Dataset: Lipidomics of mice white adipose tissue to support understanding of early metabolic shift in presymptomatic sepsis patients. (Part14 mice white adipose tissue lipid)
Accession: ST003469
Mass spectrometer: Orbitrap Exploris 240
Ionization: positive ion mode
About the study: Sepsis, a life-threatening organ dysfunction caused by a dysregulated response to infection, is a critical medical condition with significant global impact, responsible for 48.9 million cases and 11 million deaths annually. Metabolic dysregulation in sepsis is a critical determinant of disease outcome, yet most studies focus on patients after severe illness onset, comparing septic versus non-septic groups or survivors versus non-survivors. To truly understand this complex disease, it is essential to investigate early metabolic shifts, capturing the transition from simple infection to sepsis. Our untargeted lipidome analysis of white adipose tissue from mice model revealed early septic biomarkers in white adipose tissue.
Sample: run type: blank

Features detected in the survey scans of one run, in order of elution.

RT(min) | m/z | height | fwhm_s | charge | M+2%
16.89 | 386.378 | 1.4e5 | 3 | - | -
16.89 | 1353.245 | 1.4e5 | 4 | - | -
16.89 | 700.427 | 1.4e5 | 88 | - | -
16.89 | 464.374 | 1.3e5 | 265 | - | -
16.89 | 908.552 | 1.2e5 | 15 | - | -
16.89 | 724.538 | 1.1e5 | 6 | - | -
16.89 | 1315.289 | 1.1e5 | 3 | - | -
16.89 | 537.536 | 1.0e5 | 9 | - | -
16.89 | 1361.353 | 1.0e5 | 3 | - | -
16.89 | 665.461 | 1.0e5 | 11 | - | -
16.89 | 890.816 | 1.0e5 | 7 | - | -
16.89 | 996.605 | 9.7e4 | 20 | 1 | -
16.89 | 391.284 | 9.5e4 | 7 | - | -
16.89 | 762.560 | 9.4e4 | 18 | - | -
16.89 | 775.064 | 9.4e4 | 4 | - | -
16.89 | 688.521 | 9.0e4 | 39 | - | -
16.89 | 723.582 | 8.9e4 | 7 | - | -
16.89 | 492.405 | 8.7e4 | 25 | - | -
16.89 | 672.491 | 8.6e4 | 46 | - | -
16.89 | 782.584 | 8.3e4 | 9 | - | -
16.89 | 702.633 | 8.2e4 | 3 | - | -
16.89 | 836.619 | 8.1e4 | 30 | - | -
16.89 | 743.545 | 7.9e4 | 16 | - | -
16.89 | 498.399 | 7.8e4 | 5 | - | -
16.89 | 298.347 | 7.7e4 | 15 | - | -
16.89 | 740.676 | 6.6e4 | 5 | - | -
16.89 | 299.062 | 6.3e4 | 114 | - | -
16.89 | 584.438 | 6.0e4 | 91 | - | -
16.89 | 684.611 | 6.0e4 | 7 | - | -
16.89 | 257.197 | 5.9e4 | 135 | - | -
16.89 | 492.884 | 5.8e4 | 22 | - | -
16.89 | 628.195 | 5.3e4 | 41 | - | -
16.89 | 573.441 | 5.1e4 | 10 | - | -
16.90 | 772.566 | 1.8e5 | 5 | - | -
16.90 | 992.741 | 1.5e5 | 9 | - | -
16.90 | 329.005 | 9.8e4 | 16 | - | -
16.90 | 382.316 | 9.7e4 | 99 | - | -
16.90 | 797.928 | 8.8e4 | 17 | - | -
16.90 | 759.673 | 8.7e4 | 14 | - | -
16.90 | 425.364 | 8.3e4 | 11 | - | -
16.90 | 403.353 | 8.2e4 | 9 | - | -
16.90 | 1042.769 | 8.2e4 | 34 | - | -
16.90 | 436.261 | 8.1e4 | 43 | - | -
16.90 | 377.326 | 7.2e4 | 68 | - | -
16.90 | 978.762 | 7.1e4 | 32 | - | -
16.90 | 256.300 | 6.2e4 | 87 | - | -
16.90 | 1048.803 | 6.2e4 | 16 | - | -
16.90 | 300.202 | 5.7e4 | 60 | - | -
16.90 | 732.447 | 5.0e4 | 20 | - | -
16.91 | 610.625 | 1.4e5 | 157 | - | -
16.91 | 682.180 | 1.1e5 | 9 | - | -
16.91 | 251.047 | 7.9e4 | 51 | - | -
16.91 | 636.981 | 7.7e4 | 15 | - | -
16.91 | 521.829 | 6.4e4 | 53 | - | -
16.91 | 369.429 | 5.9e4 | 47 | - | -
16.91 | 414.868 | 5.1e4 | 55 | - | -
16.92 | 714.528 | 6.6e4 | 7 | - | -
16.92 | 920.558 | 5.5e4 | 29 | - | -
16.95 | 1013.750 | 6.9e4 | 16 | - | -
16.96 | 914.347 | 6.5e4 | 20 | - | -
16.96 | 615.454 | 6.2e4 | 13 | - | -
16.96 | 760.228 | 6.2e4 | 14 | - | -
16.96 | 674.504 | 5.1e4 | 30 | - | -
16.97 | 836.624 | 6.0e4 | 8 | - | -
16.98 | 873.731 | 2.3e5 | 5 | 1 | -
16.98 | 904.832 | 1.8e5 | 5 | 1 | -
16.98 | 798.595 | 9.1e4 | 41 | - | -
16.98 | 909.788 | 8.9e4 | 5 | 1 | -
16.98 | 477.301 | 5.9e4 | 11 | - | -
16.98 | 925.761 | 5.6e4 | 3 | - | -
16.98 | 911.664 | 5.6e4 | 6 | - | -
16.98 | 907.852 | 4.8e4 | 4 | - | -
16.99 | 934.879 | 1.8e5 | 5 | 1 | 36
16.99 | 883.772 | 1.7e5 | 5 | 1 | -
16.99 | 960.895 | 9.3e4 | 5 | 1 | -
16.99 | 753.563 | 9.0e4 | 20 | - | -
16.99 | 981.597 | 6.7e4 | 38 | - | -
16.99 | 899.746 | 6.7e4 | 3 | 1 | -
16.99 | 734.528 | 6.0e4 | 34 | - | -
16.99 | 656.495 | 6.0e4 | 33 | - | -
17.00 | 896.856 | 6.6e4 | 4 | - | -
17.00 | 491.309 | 6.0e4 | 24 | - | -
17.00 | 834.615 | 5.8e4 | 20 | - | -
17.00 | 212.143 | 5.3e4 | 24 | - | -
17.00 | 727.534 | 4.9e4 | 7 | - | -
17.01 | 624.138 | 6.7e4 | 14 | - | -
17.01 | 817.943 | 6.3e4 | 13 | - | -
17.01 | 585.443 | 6.2e4 | 15 | - | -
17.01 | 675.508 | 5.3e4 | 16 | - | -
17.02 | 565.855 | 5.3e4 | 18 | - | -
17.02 | 682.515 | 4.9e4 | 5 | - | -
17.03 | 820.603 | 8.1e4 | 14 | - | -
17.03 | 568.348 | 5.5e4 | 48 | - | -
17.03 | 743.679 | 5.1e4 | 15 | - | -
17.04 | 549.918 | 6.7e4 | 10 | - | -
17.04 | 469.296 | 5.3e4 | 18 | - | -
17.05 | 867.822 | 8.1e4 | 13 | - | -
17.05 | 779.580 | 7.1e4 | 11 | - | -
17.05 | 823.604 | 6.1e4 | 9 | - | -
17.05 | 840.624 | 6.0e4 | 12 | - | -
17.07 | 871.774 | 7.2e4 | 7 | - | -
17.07 | 1100.812 | 5.2e4 | 3 | - | -
17.07 | 788.682 | 4.8e4 | 4 | - | -
17.08 | 604.791 | 6.2e4 | 18 | - | -
17.08 | 661.495 | 5.6e4 | 31 | - | -
17.08 | 1076.766 | 4.8e4 | 9 | - | -
17.09 | 866.817 | 1.5e5 | 8 | - | -
17.09 | 607.960 | 5.0e4 | 8 | - | -
17.10 | 923.882 | 7.6e4 | 7 | - | -
17.10 | 898.666 | 5.7e4 | 16 | - | -
17.11 | 796.084 | 6.5e4 | 4 | 2 | -
17.11 | 579.362 | 5.4e4 | 12 | - | -
17.11 | 800.716 | 5.3e4 | 6 | - | -
17.11 | 818.278 | 5.1e4 | 9 | - | -
17.11 | 824.604 | 5.0e4 | 7 | - | -
17.11 | 573.441 | 4.7e4 | 21 | - | -
17.12 | 1042.771 | 5.1e4 | 9 | - | -
17.13 | 1101.816 | 5.0e4 | 6 | - | -
17.13 | 311.930 | 4.8e4 | 16 | - | -
17.14 | 832.607 | 6.8e4 | 8 | - | -
17.14 | 933.694 | 6.4e4 | 25 | - | -
17.14 | 795.583 | 5.4e4 | 6 | 1 | -
17.14 | 837.620 | 5.0e4 | 8 | - | -
17.15 | 749.549 | 7.1e4 | 36 | - | -
17.15 | 830.610 | 6.6e4 | 9 | - | -
17.15 | 623.804 | 6.3e4 | 20 | - | -
17.15 | 551.345 | 5.7e4 | 13 | - | -
17.15 | 687.507 | 5.7e4 | 9 | - | -
17.15 | 787.077 | 4.9e4 | 8 | - | -
17.16 | 837.291 | 7.0e4 | 22 | - | -
17.16 | 875.319 | 5.4e4 | 9 | - | -
17.18 | 835.620 | 5.5e4 | 15 | - | -
17.19 | 754.554 | 5.6e4 | 4 | - | -
17.20 | 205.086 | 5.6e4 | 7 | - | -
17.20 | 857.758 | 5.5e4 | 5 | - | -
17.20 | 1043.772 | 5.4e4 | 20 | - | -
17.21 | 836.622 | 6.9e4 | 7 | - | -
17.21 | 746.045 | 5.5e4 | 5 | - | -
17.22 | 691.506 | 6.6e4 | 5 | - | -
17.22 | 571.429 | 5.9e4 | 10 | - | -
17.22 | 895.000 | 5.0e4 | 3 | - | -
17.22 | 719.534 | 5.0e4 | 5 | - | -
17.23 | 901.762 | 1.4e5 | 4 | 1 | -
17.23 | 906.849 | 1.3e5 | 5 | 1 | -
17.23 | 772.568 | 7.4e4 | 16 | - | -
17.23 | 911.805 | 6.1e4 | 4 | - | -
17.23 | 818.276 | 5.8e4 | 13 | - | -
17.24 | 922.881 | 1.6e5 | 5 | 1 | -
17.24 | 962.910 | 7.6e4 | 5 | - | -
17.24 | 1071.793 | 7.2e4 | 10 | - | -
17.24 | 803.589 | 6.5e4 | 3 | - | -
17.24 | 911.664 | 5.5e4 | 5 | - | -
17.25 | 595.372 | 5.8e4 | 18 | - | -
17.25 | 413.266 | 5.5e4 | 112 | - | -
17.25 | 624.138 | 5.4e4 | 9 | - | -
17.25 | 569.433 | 4.8e4 | 9 | - | -
17.26 | 788.578 | 8.1e4 | 21 | - | -
17.26 | 869.648 | 7.4e4 | 26 | - | -
17.27 | 832.605 | 6.2e4 | 8 | - | -
17.29 | 794.581 | 6.9e4 | 5 | - | -
17.29 | 760.225 | 6.3e4 | 9 | - | -
17.29 | 875.986 | 5.1e4 | 13 | - | -
17.29 | 762.561 | 4.9e4 | 5 | - | -
17.30 | 321.264 | 5.7e4 | 61 | - | -
17.30 | 279.159 | 5.6e4 | 26 | - | -
17.30 | 653.408 | 5.1e4 | 22 | - | -
17.30 | 670.242 | 5.0e4 | 14 | - | -
17.32 | 823.603 | 7.1e4 | 7 | - | -
17.32 | 631.393 | 6.9e4 | 37 | - | -
17.32 | 775.563 | 6.6e4 | 3 | - | -
17.32 | 825.772 | 5.2e4 | 7 | - | -
17.32 | 951.913 | 4.8e4 | 7 | - | -
17.33 | 803.589 | 8.4e4 | 16 | - | -
17.33 | 848.628 | 7.5e4 | 16 | - | -
17.33 | 793.915 | 6.6e4 | 5 | - | -
17.33 | 601.374 | 5.9e4 | 9 | - | -
17.33 | 710.520 | 5.4e4 | 14 | - | -
17.33 | 1100.814 | 5.0e4 | 5 | - | -
17.34 | 894.849 | 1.5e5 | 7 | 1 | -
17.34 | 852.625 | 7.4e4 | 5 | - | -
17.35 | 895.000 | 7.2e4 | 24 | - | -
17.35 | 847.619 | 7.2e4 | 12 | - | -
17.35 | 899.803 | 5.5e4 | 6 | 1 | -
17.35 | 743.546 | 4.8e4 | 8 | - | -
17.36 | 788.681 | 7.4e4 | 16 | - | -
17.36 | 934.027 | 5.8e4 | 9 | - | -
17.36 | 529.414 | 5.4e4 | 16 | - | -
17.36 | 714.528 | 5.1e4 | 7 | - | -
17.37 | 740.882 | 5.3e4 | 7 | - | -
17.37 | 311.930 | 5.1e4 | 22 | - | -
17.37 | 717.522 | 5.0e4 | 9 | - | -
17.38 | 1130.335 | 5.2e4 | 12 | - | -
17.38 | 637.470 | 5.2e4 | 6 | - | -
17.40 | 791.589 | 7.9e4 | 64 | - | -
17.40 | 894.663 | 7.5e4 | 32 | - | -
17.40 | 792.572 | 5.5e4 | 5 | - | -
17.40 | 631.894 | 5.1e4 | 15 | - | -
17.40 | 285.928 | 4.9e4 | 9 | - | -
17.41 | 687.507 | 7.3e4 | 14 | - | -
17.41 | 585.109 | 5.4e4 | 9 | 3 | -
17.41 | 601.472 | 5.0e4 | 26 | - | -
17.41 | 1063.786 | 5.0e4 | 13 | - | -
17.41 | 1159.356 | 4.9e4 | 7 | - | -
17.42 | 817.942 | 9.6e4 | 10 | - | -
17.42 | 817.276 | 6.2e4 | 7 | - | -
17.42 | 731.035 | 5.1e4 | 9 | - | -
17.43 | 624.138 | 5.7e4 | 4 | - | -
17.43 | 786.700 | 5.2e4 | 5 | - | -
17.44 | 762.561 | 7.5e4 | 10 | - | -
17.44 | 670.242 | 4.8e4 | 8 | - | -
17.44 | 488.301 | 4.7e4 | 7 | - | -
17.45 | 690.500 | 9.2e4 | 33 | - | -
17.45 | 728.658 | 6.3e4 | 10 | - | -
17.45 | 402.358 | 5.8e4 | 36 | - | -
17.45 | 767.563 | 5.6e4 | 7 | - | -
17.46 | 913.820 | 1.9e5 | 5 | 1 | -
17.46 | 929.793 | 8.4e4 | 4 | 1 | -
17.46 | 663.166 | 6.5e4 | 16 | - | -
17.46 | 604.791 | 6.1e4 | 10 | - | -
17.47 | 950.911 | 1.0e5 | 5 | 1 | -
17.47 | 718.530 | 7.4e4 | 22 | - | -
17.47 | 985.730 | 6.7e4 | 41 | - | -
17.47 | 623.804 | 5.5e4 | 5 | - | -
17.47 | 675.509 | 5.0e4 | 11 | - | -
17.48 | 965.714 | 6.6e4 | 22 | - | -
17.48 | 789.078 | 6.5e4 | 5 | - | -
17.48 | 993.742 | 5.5e4 | 25 | - | -
17.49 | 406.389 | 5.3e4 | 13 | - | -
17.49 | 745.878 | 5.3e4 | 5 | - | -
17.49 | 1008.733 | 5.2e4 | 6 | - | -
17.49 | 251.185 | 4.8e4 | 39 | - | -
17.51 | 772.568 | 7.0e4 | 5 | - | -
17.51 | 934.879 | 5.9e4 | 5 | - | -
17.51 | 775.565 | 5.6e4 | 12 | - | -
17.51 | 673.415 | 4.8e4 | 11 | - | -
17.51 | 768.563 | 4.7e4 | 8 | - | -
17.52 | 953.042 | 4.7e4 | 22 | - | -
17.53 | 673.493 | 5.5e4 | 5 | - | -
17.53 | 447.282 | 5.3e4 | 6 | - | -
17.53 | 516.374 | 5.2e4 | 47 | - | -
17.54 | 780.572 | 9.5e4 | 4 | - | -
17.54 | 775.066 | 8.3e4 | 6 | - | -
17.54 | 701.860 | 7.5e4 | 49 | - | -
17.54 | 933.694 | 7.2e4 | 7 | - | -
17.54 | 578.437 | 6.6e4 | 39 | - | -
17.54 | 820.601 | 6.1e4 | 20 | - | -
17.54 | 821.503 | 4.9e4 | 13 | - | -
17.54 | 789.482 | 4.8e4 | 18 | - | -
17.55 | 922.880 | 1.5e5 | 7 | 1 | -
17.55 | 628.195 | 5.0e4 | 15 | - | -
17.56 | 978.943 | 1.1e5 | 8 | 1 | -
17.56 | 753.559 | 8.4e4 | 9 | - | -
17.56 | 836.623 | 7.3e4 | 16 | - | -
17.56 | 615.454 | 6.5e4 | 24 | - | -
17.56 | 983.715 | 6.1e4 | 5 | - | -
17.56 | 656.494 | 5.9e4 | 56 | - | -
17.56 | 862.626 | 5.2e4 | 7 | - | -
17.57 | 797.928 | 8.6e4 | 24 | 1 | -
17.57 | 385.179 | 5.0e4 | 7 | - | -
17.58 | 832.608 | 8.8e4 | 11 | - | -
17.58 | 830.609 | 7.5e4 | 7 | - | -
17.58 | 1071.792 | 5.4e4 | 18 | - | -
17.58 | 611.185 | 4.7e4 | 22 | - | -
17.59 | 557.348 | 7.6e4 | 41 | - | -
17.59 | 491.309 | 5.6e4 | 17 | - | -
17.59 | 876.637 | 5.3e4 | 5 | - | -
17.60 | 760.552 | 1.1e5 | 18 | - | -
17.60 | 767.064 | 7.4e4 | 9 | - | -
17.60 | 770.564 | 5.9e4 | 9 | - | -
17.60 | 748.217 | 5.7e4 | 7 | - | -
17.60 | 981.597 | 5.5e4 | 3 | - | -
17.60 | 205.086 | 5.0e4 | 13 | - | -
17.61 | 743.545 | 7.3e4 | 9 | - | -
17.61 | 769.563 | 6.3e4 | 5 | - | -
17.61 | 875.317 | 5.9e4 | 11 | - | -
17.61 | 604.456 | 5.3e4 | 26 | - | -
17.61 | 741.551 | 5.2e4 | 4 | - | -
17.61 | 549.918 | 4.8e4 | 5 | - | -
17.63 | 687.507 | 8.1e4 | 19 | - | -
17.63 | 820.601 | 7.3e4 | 16 | - | -
17.63 | 670.242 | 6.7e4 | 16 | - | -
17.63 | 898.667 | 6.7e4 | 39 | - | -
17.63 | 735.538 | 6.7e4 | 12 | - | -
17.63 | 777.235 | 6.6e4 | 7 | - | -
17.63 | 624.138 | 5.9e4 | 9 | - | -
17.63 | 691.506 | 5.7e4 | 18 | - | -
17.63 | 682.514 | 5.4e4 | 9 | - | -
17.64 | 796.583 | 8.4e4 | 11 | - | -
17.64 | 855.970 | 6.9e4 | 5 | - | -
17.64 | 587.868 | 6.2e4 | 13 | - | -
17.64 | 806.593 | 5.7e4 | 5 | - | -
17.64 | 743.680 | 4.8e4 | 5 | - | -
17.65 | 861.630 | 7.9e4 | 9 | - | -
17.66 | 666.002 | 8.8e4 | 230 | - | -
17.66 | 541.451 | 5.9e4 | 18 | - | -
17.66 | 934.028 | 5.0e4 | 5 | - | -
17.67 | 1014.752 | 6.8e4 | 10 | - | -
17.67 | 786.908 | 6.7e4 | 4 | - | -
17.67 | 1076.764 | 6.4e4 | 28 | - | -
17.67 | 972.722 | 6.2e4 | 6 | - | -
17.67 | 557.348 | 6.2e4 | 12 | - | -
17.67 | 835.619 | 6.0e4 | 5 | - | -
17.67 | 909.555 | 5.7e4 | 60 | - | -
17.68 | 936.894 | 1.8e5 | 7 | 1 | 26
17.69 | 992.958 | 1.3e5 | 7 | 1 | -
17.69 | 941.851 | 9.1e4 | 8 | 1 | -
17.69 | 520.436 | 5.0e4 | 7 | - | -
17.70 | 799.586 | 6.2e4 | 7 | - | -
17.70 | 477.301 | 5.9e4 | 7 | - | -
17.70 | 803.589 | 5.7e4 | 6 | - | -
17.70 | 719.538 | 5.5e4 | 3 | - | -
17.70 | 824.602 | 5.3e4 | 7 | - | -
17.70 | 499.816 | 4.8e4 | 7 | - | -
17.71 | 734.528 | 7.1e4 | 16 | - | -
17.71 | 793.915 | 6.1e4 | 7 | - | -
17.71 | 685.205 | 5.6e4 | 66 | - | -
17.71 | 832.240 | 4.9e4 | 8 | - | -
17.72 | 543.842 | 7.1e4 | 77 | - | -
17.72 | 743.545 | 6.9e4 | 5 | - | -
17.72 | 840.624 | 6.5e4 | 43 | - | -
17.72 | 705.520 | 5.7e4 | 14 | - | -
17.72 | 551.345 | 5.5e4 | 14 | - | -
17.72 | 700.520 | 5.5e4 | 11 | - | -
17.72 | 728.659 | 5.2e4 | 7 | - | -
17.72 | 529.415 | 5.0e4 | 9 | - | -
17.72 | 1068.647 | 4.7e4 | 31 | - | -
17.73 | 535.335 | 6.3e4 | 43 | - | -
17.73 | 745.455 | 6.1e4 | 10 | - | -
17.73 | 672.527 | 5.9e4 | 55 | - | -
17.73 | 777.236 | 5.4e4 | 5 | - | -
17.73 | 1008.730 | 4.8e4 | 7 | - | -
17.75 | 950.911 | 1.2e5 | 9 | 1 | -
17.75 | 767.562 | 8.6e4 | 13 | - | -
17.75 | 993.743 | 8.0e4 | 36 | - | -
17.75 | 775.565 | 7.5e4 | 8 | - | -
17.75 | 873.639 | 5.2e4 | 7 | - | -
17.75 | 498.452 | 5.0e4 | 19 | - | -
17.75 | 500.379 | 4.7e4 | 12 | - | -
17.76 | 1090.740 | 8.3e4 | 243 | - | -
17.76 | 816.096 | 7.4e4 | 6 | - | -
17.76 | 927.689 | 7.2e4 | 41 | - | -
17.76 | 623.804 | 7.2e4 | 28 | - | -
17.76 | 794.582 | 5.8e4 | 8 | - | -
17.77 | 772.567 | 1.1e5 | 7 | - | -
17.77 | 1006.974 | 9.4e4 | 8 | 1 | -
17.77 | 786.701 | 6.8e4 | 26 | - | -
17.78 | 955.867 | 6.5e4 | 3 | - | -
17.78 | 251.185 | 5.6e4 | 42 | - | -
17.78 | 385.179 | 5.2e4 | 8 | - | -
17.78 | 601.472 | 5.2e4 | 12 | - | -
17.78 | 1034.823 | 5.2e4 | 20 | - | -
17.79 | 731.536 | 1.0e5 | 9 | - | -
17.79 | 796.582 | 8.3e4 | 4 | - | -
17.79 | 856.637 | 8.2e4 | 41 | - | -
17.79 | 837.618 | 7.2e4 | 9 | - | -
17.79 | 768.564 | 6.8e4 | 17 | - | -
17.79 | 894.662 | 6.7e4 | 36 | - | -
17.79 | 624.236 | 5.5e4 | 80 | - | -
17.79 | 579.362 | 5.4e4 | 6 | - | -
17.79 | 652.412 | 5.2e4 | 65 | - | -
17.80 | 624.138 | 6.7e4 | 29 | - | -
17.80 | 726.532 | 6.6e4 | 11 | - | -
17.80 | 825.604 | 6.6e4 | 11 | - | -
17.80 | 796.743 | 5.8e4 | 9 | - | -
17.80 | 1130.335 | 5.7e4 | 11 | - | -
17.80 | 617.384 | 5.3e4 | 10 | - | -
17.80 | 695.522 | 5.1e4 | 6 | - | -
17.80 | 738.043 | 4.9e4 | 5 | - | -
17.81 | 565.855 | 7.7e4 | 132 | - | -
17.81 | 834.615 | 7.0e4 | 7 | - | -
17.81 | 615.454 | 6.7e4 | 62 | - | -
17.82 | 832.606 | 1.1e5 | 12 | - | -
17.82 | 869.647 | 1.0e5 | 35 | - | -
17.82 | 1100.814 | 7.8e4 | 15 | - | -
17.82 | 770.065 | 6.0e4 | 5 | - | -
17.82 | 1277.354 | 5.8e4 | 3 | 2 | -
17.83 | 835.616 | 8.0e4 | 6 | 1 | -
17.83 | 571.430 | 5.5e4 | 9 | - | -
17.83 | 774.901 | 5.0e4 | 7 | - | -
17.84 | 749.549 | 7.1e4 | 21 | - | -
17.84 | 779.581 | 6.7e4 | 8 | - | -
17.84 | 953.377 | 5.3e4 | 7 | - | -
17.84 | 981.597 | 5.3e4 | 23 | - | -
17.84 | 741.547 | 4.8e4 | 3 | - | -
17.86 | 661.495 | 6.8e4 | 37 | - | -
17.87 | 823.603 | 6.0e4 | 7 | - | -
17.88 | 762.560 | 7.8e4 | 13 | - | -
17.88 | 775.564 | 6.9e4 | 7 | - | -
17.88 | 875.986 | 5.1e4 | 13 | - | -
17.88 | 659.514 | 4.7e4 | 9 | - | -
17.89 | 1314.365 | 8.3e4 | 3 | - | -
17.89 | 1101.315 | 6.5e4 | 49 | 2 | -
17.89 | 549.918 | 5.7e4 | 13 | - | -
17.89 | 815.599 | 5.2e4 | 6 | - | -
17.89 | 1020.769 | 4.8e4 | 5 | - | -
17.90 | 964.926 | 1.2e5 | 6 | 1 | -
17.90 | 1315.362 | 1.1e5 | 3 | - | -
17.90 | 763.562 | 7.6e4 | 5 | - | -
17.90 | 568.348 | 5.5e4 | 10 | - | -
17.90 | 997.608 | 5.2e4 | 9 | - | -
